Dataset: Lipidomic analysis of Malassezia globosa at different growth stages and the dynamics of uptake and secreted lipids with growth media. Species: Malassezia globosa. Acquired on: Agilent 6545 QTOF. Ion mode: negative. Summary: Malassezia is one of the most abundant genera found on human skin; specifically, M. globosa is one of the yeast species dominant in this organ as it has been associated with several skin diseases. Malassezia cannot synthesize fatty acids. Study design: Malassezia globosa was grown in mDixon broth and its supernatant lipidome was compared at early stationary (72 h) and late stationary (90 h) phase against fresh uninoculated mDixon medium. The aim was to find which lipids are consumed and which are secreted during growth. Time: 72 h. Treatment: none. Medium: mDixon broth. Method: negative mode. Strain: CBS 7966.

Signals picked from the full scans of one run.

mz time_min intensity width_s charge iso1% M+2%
107.025 7.19 1.3e3 2 - - -
231.012 7.19 1.0e3 5 - - -
125.900 7.21 1.4e3 11 - - -
486.313 7.21 2.1e3 20 - - -
515.322 7.21 1.5e3 13 - - -
249.021 7.22 2.0e3 18 - - -
263.035 7.22 9.5e2 10 - - -
207.010 7.22 1.0e3 7 - - -
149.004 7.22 9.2e2 7 - - -
221.024 7.23 1.1e3 5 - - -
231.015 7.24 1.0e3 5 - - -
182.988 7.24 1.5e3 8 - - -
113.003 7.25 1.5e3 5 - - -
156.015 7.25 1.1e3 2 - - -
488.313 7.28 1.3e3 9 - - -
514.325 7.28 1.2e3 5 - - -
415.324 7.30 1.0e3 2 - - -
438.315 7.31 2.2e3 5 - - -
411.237 7.31 9.6e2 4 - - -
424.299 7.32 2.2e3 4 - - -
103.001 7.32 1.7e3 3 - - -
123.012 7.32 1.4e3 2 - - -
405.269 7.32 1.2e3 4 - - -
266.151 7.32 9.8e2 4 - - -
600.491 7.32 9.8e2 2 - - -
471.276 7.32 9.2e2 3 - - -
473.310 7.32 2.0e3 4 - - -
639.508 7.32 1.9e3 3 - - -
218.032 7.32 1.9e3 3 - - -
445.245 7.32 1.7e3 3 - - -
132.923 7.32 1.7e3 7 - - -
473.255 7.32 1.6e3 2 - - -
472.258 7.32 1.6e3 3 - - -
397.229 7.32 1.5e3 3 - - -
104.997 7.32 1.5e3 4 - - -
381.248 7.32 1.5e3 4 - - -
412.258 7.32 1.3e3 3 - - -
347.242 7.32 1.2e3 3 - - -
365.239 7.32 1.1e3 3 - - -
148.007 7.32 1.1e3 3 - - -
1017.712 7.32 1.1e3 2 - - -
487.254 7.32 1.1e3 3 - - -
409.220 7.32 9.5e2 3 - - -
385.192 7.32 9.2e2 4 - - -
712.505 7.32 9.1e2 2 - - -
433.259 7.33 2.3e3 3 - - -
668.537 7.33 2.3e3 3 - - -
863.718 7.33 2.2e3 2 1 43 -
432.261 7.33 2.1e3 3 - - -
403.249 7.33 2.1e3 1 - - -
449.311 7.33 2.1e3 4 - - -
146.012 7.33 2.0e3 3 - - -
465.306 7.33 2.0e3 3 1 42 -
410.283 7.33 1.9e3 4 - - -
219.028 7.33 1.8e3 3 - - -
666.538 7.33 1.6e3 3 - - -
533.458 7.33 1.5e3 3 - - -
233.029 7.33 1.4e3 3 - - -
652.486 7.33 1.4e3 3 - - -
455.267 7.33 1.4e3 3 - - -
473.283 7.33 1.3e3 3 - - -
463.326 7.33 1.3e3 4 1 43 -
499.309 7.33 1.2e3 4 - - -
1254.955 7.33 1.2e3 2 1 69 -
429.285 7.33 1.2e3 3 - - -
474.273 7.33 1.1e3 3 - - -
990.704 7.33 1.1e3 2 1 55 -
486.257 7.33 1.1e3 3 - - -
482.242 7.33 1.1e3 3 - - -
335.014 7.33 1.0e3 3 - - -
443.350 7.33 1.0e3 4 - - -
640.525 7.33 1.0e3 3 - - -
1225.947 7.33 9.9e2 2 - - -
353.216 7.33 9.5e2 4 - - -
807.474 7.33 9.5e2 3 - - -
529.306 7.33 9.4e2 2 - - -
834.708 7.33 9.4e2 2 - - -
402.253 7.33 9.2e2 3 - - -
367.232 7.33 9.2e2 3 - - -
835.707 7.34 2.3e3 2 1 78 -
664.465 7.34 2.3e3 2 - - -
175.003 7.34 2.2e3 3 - - -
1226.943 7.34 2.0e3 2 1 112 85
175.021 7.34 1.9e3 3 - - -
483.239 7.34 1.9e3 3 - - -
368.249 7.34 1.8e3 2 - - -
456.302 7.34 1.8e3 3 - - -
163.004 7.34 1.8e3 2 - - -
113.003 7.34 1.7e3 2 - - -
792.717 7.34 1.6e3 2 - - -
357.228 7.34 1.6e3 2 - - -
469.285 7.34 1.5e3 3 1 49 -
595.483 7.34 1.5e3 2 - - -
399.241 7.34 1.5e3 3 - - -
234.027 7.34 1.3e3 3 - - -
792.473 7.34 1.3e3 2 - - -
557.478 7.34 1.3e3 2 - - -
862.719 7.34 1.2e3 2 - - -
1197.933 7.34 1.2e3 2 - - -
442.305 7.34 1.2e3 3 - - -
